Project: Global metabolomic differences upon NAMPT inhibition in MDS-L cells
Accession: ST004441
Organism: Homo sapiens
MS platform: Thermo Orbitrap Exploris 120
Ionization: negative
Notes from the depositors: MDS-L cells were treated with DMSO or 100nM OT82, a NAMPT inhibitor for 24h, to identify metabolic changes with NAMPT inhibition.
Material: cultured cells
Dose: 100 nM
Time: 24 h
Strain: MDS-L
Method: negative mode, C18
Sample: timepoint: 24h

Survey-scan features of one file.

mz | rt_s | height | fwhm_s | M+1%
419.151 | 130 | 1.8e6 | 14 | 16
307.194 | 130 | 6.9e5 | 11 | -
463.328 | 130 | 5.0e5 | 2 | 36
371.138 | 130 | 4.2e5 | 13 | -
470.261 | 130 | 1.6e6 | 16 | 25
366.221 | 130 | 1.5e6 | 2 | -
429.180 | 130 | 8.2e5 | 6 | 23
366.163 | 130 | 4.2e5 | 9 | -
488.422 | 130 | 4.1e5 | 2 | -
211.134 | 131 | 2.6e6 | 2 | 12
443.196 | 131 | 4.4e5 | 14 | 18
375.294 | 131 | 1.8e7 | 14 | -
411.170 | 131 | 1.4e6 | 8 | 14
255.197 | 131 | 9.1e5 | 2 | 17
392.309 | 131 | 5.2e5 | 17 | -
134.895 | 131 | 2.7e6 | 7 | -
407.265 | 131 | 1.1e6 | 23 | -
403.289 | 131 | 6.9e5 | 14 | 26
367.161 | 131 | 4.2e5 | 10 | -
519.391 | 131 | 1.4e6 | 9 | -
305.197 | 132 | 9.4e6 | 14 | 12
351.203 | 132 | 6.8e6 | 12 | 12
367.215 | 132 | 7.6e5 | 14 | -
377.290 | 132 | 6.3e5 | 13 | -
618.477 | 132 | 5.9e5 | 1 | 36
365.218 | 132 | 1.1e7 | 16 | -
376.297 | 132 | 3.6e6 | 14 | 11
313.239 | 132 | 1.2e6 | 2 | -
112.986 | 132 | 9.2e5 | 3 | -
417.341 | 132 | 7.1e5 | 27 | -
413.197 | 132 | 4.5e5 | 2 | 26
306.197 | 133 | 6.1e5 | 14 | -
117.929 | 133 | 6.0e5 | 10 | -
467.287 | 133 | 4.9e6 | 27 | -
533.406 | 133 | 2.3e6 | 54 | 38
366.222 | 133 | 1.7e6 | 9 | 16
425.185 | 133 | 1.5e6 | 19 | 22
255.233 | 133 | 7.6e5 | 20 | -
428.874 | 133 | 6.9e5 | 1 | -
449.295 | 133 | 5.4e5 | 8 | 22
520.394 | 133 | 4.5e5 | 11 | -
430.871 | 133 | 4.5e5 | 1 | -
389.309 | 133 | 6.1e7 | 28 | 23
83.050 | 133 | 1.3e6 | 1 | 10
315.254 | 134 | 1.8e6 | 2 | 23
446.170 | 134 | 1.1e6 | 10 | 19
671.380 | 134 | 7.2e5 | 1 | 45
421.148 | 134 | 7.2e5 | 16 | 16
315.135 | 134 | 5.5e5 | 2 | -
225.150 | 134 | 4.8e5 | 2 | 16
623.347 | 134 | 4.3e5 | 2 | 38
257.176 | 134 | 1.2e8 | 2 | 15
587.471 | 134 | 8.9e6 | 2 | 38
563.381 | 134 | 3.6e6 | 2 | 30
339.179 | 134 | 2.2e6 | 2 | 18
515.359 | 134 | 1.8e6 | 1 | 33
183.139 | 134 | 1.6e6 | 2 | 15
127.040 | 134 | 1.5e6 | 2 | -
325.163 | 134 | 1.3e6 | 2 | 16
665.449 | 134 | 1.0e6 | 2 | 33
353.164 | 134 | 7.3e5 | 2 | 12
303.181 | 134 | 5.5e5 | 2 | -
537.341 | 134 | 5.0e5 | 1 | 27
731.568 | 134 | 4.4e5 | 2 | 44
132.868 | 134 | 5.0e5 | 8 | -
91.022 | 134 | 4.4e5 | 1 | -
313.079 | 134 | 3.8e6 | 2 | -
78.919 | 134 | 6.4e5 | 18 | -
314.078 | 134 | 5.3e5 | 2 | -
297.047 | 134 | 4.5e5 | 2 | -
80.917 | 135 | 6.8e5 | 2 | -
171.139 | 135 | 6.7e6 | 2 | 11
501.435 | 135 | 1.1e6 | 2 | 40
243.197 | 135 | 1.0e6 | 2 | 14
123.902 | 135 | 7.6e5 | 11 | -
173.046 | 135 | 6.3e5 | 3 | -
477.344 | 135 | 4.3e5 | 2 | 34
885.550 | 136 | 1.3e6 | 9 | -
887.563 | 136 | 4.6e5 | 7 | 46
468.290 | 137 | 1.2e6 | 25 | -
271.228 | 137 | 7.7e5 | 3 | -
886.553 | 137 | 6.9e5 | 9 | -
342.178 | 137 | 3.9e5 | 9 | -
367.262 | 137 | 1.5e6 | 66 | -
80.917 | 137 | 6.3e5 | 2 | -
341.174 | 138 | 3.2e6 | 13 | -
325.184 | 138 | 1.5e6 | 55 | 21
343.171 | 138 | 1.3e6 | 13 | -
339.200 | 138 | 7.4e5 | 21 | -
297.153 | 138 | 6.9e5 | 21 | 21
525.201 | 138 | 4.1e5 | 23 | -
265.148 | 138 | 1.8e6 | 79 | -
311.169 | 138 | 1.6e6 | 63 | 19
309.174 | 138 | 4.6e5 | 62 | -
269.212 | 138 | 7.3e5 | 3 | 21
82.954 | 139 | 4.2e5 | 6 | -
78.919 | 139 | 6.0e5 | 2 | -
197.155 | 139 | 4.3e5 | 2 | -
80.917 | 140 | 7.1e5 | 2 | -
185.155 | 141 | 8.2e5 | 3 | 11
